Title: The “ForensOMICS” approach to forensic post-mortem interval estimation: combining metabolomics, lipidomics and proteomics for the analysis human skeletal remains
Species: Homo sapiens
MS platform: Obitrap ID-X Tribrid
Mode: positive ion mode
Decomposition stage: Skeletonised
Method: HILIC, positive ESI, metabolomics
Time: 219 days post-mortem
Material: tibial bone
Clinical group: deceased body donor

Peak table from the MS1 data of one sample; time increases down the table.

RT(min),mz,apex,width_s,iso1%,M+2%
9.32,111.0913,8.0e4,86,-,-
9.32,196.1050,5.0e4,5,-,-
9.33,232.1648,6.4e4,4,-,-
9.33,353.8685,4.7e4,16,-,-
9.33,245.1488,4.3e4,5,-,-
9.33,687.9321,4.2e4,8,-,-
9.33,421.8558,4.2e4,9,-,-
9.33,775.4829,4.1e4,18,-,-
9.34,144.9816,1.3e5,4,-,-
9.34,306.8937,7.5e4,18,-,-
9.34,231.1696,7.5e4,4,-,-
9.35,213.1228,4.0e4,7,-,-
9.35,552.3506,3.9e4,11,-,-
9.37,244.1107,1.4e5,5,12,-
9.37,497.2711,3.7e4,8,-,-
9.38,277.1751,7.9e4,4,-,-
9.40,129.1018,1.7e5,6,-,-
9.41,167.1538,9.4e4,30,-,-
9.41,329.1811,6.8e4,3,-,-
9.41,265.1264,5.7e4,4,-,-
9.41,243.1445,4.3e4,5,-,-
9.42,158.0920,8.5e4,3,-,-
9.42,164.9200,5.4e4,67,-,-
9.42,302.1703,4.8e4,4,-,-
9.42,116.1066,4.5e4,40,-,-
9.42,141.1382,3.8e4,16,-,-
9.42,242.9248,3.7e4,19,-,-
9.44,194.0896,9.3e4,5,-,-
9.45,169.1694,8.3e4,46,-,-
9.45,172.1076,8.0e4,5,-,-
9.45,127.0862,6.0e4,9,-,-
9.45,197.6276,4.9e4,23,-,-
9.49,144.9816,1.6e5,14,-,-
9.49,702.8619,7.6e4,17,-,-
9.49,556.8585,5.2e4,10,-,-
9.49,352.8970,5.2e4,13,-,-
9.49,624.8459,4.1e4,8,-,-
9.49,272.1597,3.9e4,4,-,-
9.50,430.9132,3.1e5,10,7,-
9.50,126.0546,2.9e5,9,-,-
9.50,362.9259,2.4e5,21,7,-
9.50,288.9212,2.4e5,32,-,-
9.50,498.9005,2.2e5,9,-,-
9.50,566.8873,1.4e5,9,-,-
9.50,294.9381,1.1e5,28,-,-
9.50,420.8845,9.4e4,12,-,-
9.50,634.8745,7.9e4,8,-,-
9.50,424.8965,7.7e4,39,-,-
9.50,492.8834,6.3e4,9,-,-
9.50,770.8488,5.4e4,8,-,-
9.50,488.8716,5.3e4,27,-,-
9.50,252.8757,4.5e4,2,-,-
9.50,346.2767,3.9e4,48,-,-
9.50,232.9073,3.8e4,13,-,-
9.51,608.8754,4.8e4,8,-,-
9.51,356.2036,4.2e4,6,-,-
9.54,323.0193,2.8e5,5,-,-
9.54,142.6004,2.4e5,4,-,-
9.54,143.5644,2.4e5,5,-,-
9.54,493.6499,1.0e5,2,-,-
9.54,734.0186,8.3e4,5,-,-
9.54,458.9947,7.1e4,4,-,-
9.54,753.4695,5.2e4,9,34,-
9.54,354.2843,4.8e4,6,-,-
9.54,797.4959,4.7e4,2,-,-
9.54,414.9397,4.7e4,3,-,-
9.54,594.9694,4.6e4,4,-,-
9.54,181.0371,4.3e4,3,-,-
9.54,279.2310,4.0e4,2,-,-
9.55,476.3057,2.3e5,35,-,-
9.55,703.5059,2.1e5,35,54,-
9.55,571.4275,1.9e5,36,68,-
9.55,549.4147,1.8e5,69,-,-
9.55,142.5983,1.8e5,3,-,-
9.55,101.0706,1.7e5,4,-,-
9.55,579.4255,1.4e5,2,-,-
9.55,601.4384,1.4e5,4,-,-
9.55,527.4018,1.4e5,3,-,-
9.55,792.0596,1.1e5,55,-,-
9.55,667.9794,1.0e5,9,-,-
9.55,608.3839,9.7e4,25,-,-
9.55,652.4104,9.5e4,6,30,-
9.55,813.5713,9.3e4,9,-,-
9.55,349.1829,8.8e4,7,-,-
9.55,726.5233,8.8e4,5,-,-
9.55,665.4176,8.0e4,17,-,-
9.55,423.2746,7.8e4,5,-,-
9.55,770.5486,7.6e4,14,-,-
9.55,523.3350,7.4e4,4,-,-
9.55,948.7181,7.3e4,5,-,-
9.55,712.0050,7.3e4,36,-,-
9.55,756.0313,7.2e4,14,-,-
9.55,304.2990,7.2e4,4,-,-
9.55,592.4181,6.6e4,5,-,-
9.55,537.6758,6.5e4,7,123,-
9.55,305.1563,5.9e4,25,-,-
9.55,437.2351,5.9e4,5,-,-
9.55,709.4438,5.5e4,49,-,-
9.55,596.7118,5.1e4,5,-,-
9.55,391.0075,4.9e4,5,-,-
9.55,879.6119,4.8e4,2,-,-
9.55,548.3636,4.7e4,7,-,-
9.55,261.1302,4.7e4,21,-,-
9.55,285.1549,4.5e4,5,-,-
9.55,321.1526,4.4e4,6,-,-
9.55,125.0707,4.3e4,5,-,-
9.55,863.5350,4.1e4,5,-,-
9.55,569.3134,3.9e4,5,-,-
9.55,836.5879,3.8e4,19,-,-
9.56,645.4641,1.2e5,35,46,-
9.56,493.2731,7.8e4,2,-,-
9.56,294.2015,7.4e4,5,-,-
9.56,777.5425,6.8e4,5,-,-
9.56,513.3859,6.5e4,33,66,-
9.56,599.3785,6.3e4,19,-,-
9.56,481.2611,5.9e4,6,-,-
9.56,740.4624,5.2e4,30,-,-
9.56,621.8933,4.9e4,7,-,-
9.56,255.0322,4.6e4,5,-,-
9.56,611.0519,4.2e4,4,-,-
9.56,130.1586,3.1e5,4,-,-
9.56,173.4600,2.1e5,5,-,-
9.56,557.9138,8.5e4,3,-,-
9.56,505.8902,7.2e4,24,-,-
9.56,687.4307,7.0e4,10,-,-
9.56,146.0443,6.5e4,5,-,-
9.56,526.9813,6.2e4,5,-,-
9.56,800.0572,4.3e4,7,-,-
9.56,298.1854,4.2e4,7,-,-
9.57,130.0494,2.0e5,4,-,-
9.57,814.0733,8.9e4,5,-,-
9.57,616.4571,7.5e4,5,-,-
9.57,731.4574,6.8e4,5,-,-
9.57,835.5843,6.6e4,22,-,-
9.57,964.7122,4.3e4,15,-,-
9.58,173.4625,5.2e4,3,-,-
9.58,775.4827,4.7e4,12,-,-
9.58,511.3265,4.1e4,10,-,-
9.59,417.8791,5.2e4,24,-,-
9.59,567.3606,3.8e4,22,-,-
9.61,117.1382,1.2e5,37,-,-
9.62,126.0545,2.5e5,3,-,-
9.62,704.0077,2.2e5,20,-,-
9.62,770.0467,1.4e5,70,-,-
9.62,660.4833,1.0e5,33,-,-
9.62,579.9267,8.2e4,36,-,-
9.62,596.3761,6.5e4,3,-,-
9.62,548.7267,5.7e4,8,-,-
9.62,880.1119,5.1e4,3,-,-
9.62,772.6124,5.0e4,16,-,-
9.62,552.3506,4.8e4,11,-,-
9.62,558.4170,4.1e4,23,-,-
9.62,822.0706,4.1e4,16,-,-
9.62,838.8359,3.9e4,6,-,-
9.62,442.8690,3.7e4,17,-,-
9.62,709.5135,3.7e4,6,-,-
9.62,479.3087,3.7e4,14,-,-
9.64,265.1264,1.6e5,3,-,-
9.64,492.8833,6.1e4,23,-,-
9.64,550.4176,3.7e4,4,-,-
9.65,126.0545,2.4e5,4,-,-
9.65,162.1120,1.2e5,4,-,-
9.65,161.1644,8.6e4,5,-,-
9.65,527.9033,8.3e4,42,-,-
9.66,556.8586,5.0e4,8,-,-
9.66,173.4600,4.5e4,2,-,-
9.68,858.0985,4.9e4,10,-,-
9.71,791.5580,1.0e5,74,-,-
9.71,836.0855,6.4e4,24,-,-
9.71,356.1922,6.1e4,5,-,-
9.71,352.8971,5.7e4,12,-,-
9.71,522.9999,5.7e4,13,-,-
9.71,330.1876,5.0e4,4,-,-
9.71,378.1745,3.8e4,4,-,-
9.72,356.9089,7.3e4,45,-,-
9.72,274.0589,6.3e4,5,-,-
9.72,342.0466,6.3e4,5,-,-
9.73,252.0770,9.8e4,4,-,-
9.73,186.1054,6.3e4,5,-,-
9.73,259.1506,5.3e4,4,-,-
9.74,396.2237,3.7e4,5,-,-
9.75,504.3370,4.1e4,30,-,-
9.76,734.0184,7.2e4,33,-,-
9.76,857.5968,5.0e4,22,-,-
9.76,599.8803,4.6e4,3,-,-
9.76,122.0808,4.5e4,4,-,-
9.76,753.9713,4.4e4,9,-,-
9.76,549.0613,4.4e4,4,-,-
9.76,274.0849,3.7e4,4,-,-
9.76,173.0916,2.7e5,4,8,-
9.76,198.1232,4.5e4,5,-,-
9.77,173.4608,7.1e4,6,-,-
9.81,126.0545,2.7e5,5,-,-
9.81,220.9339,9.8e4,36,-,-
9.82,244.1285,6.4e4,6,-,-
9.82,307.1369,4.3e4,8,-,-
9.85,341.1813,4.5e4,7,-,-
9.88,198.0885,1.3e5,5,-,-
9.89,126.0546,2.8e5,4,-,-
9.89,478.9739,4.4e4,4,-,-
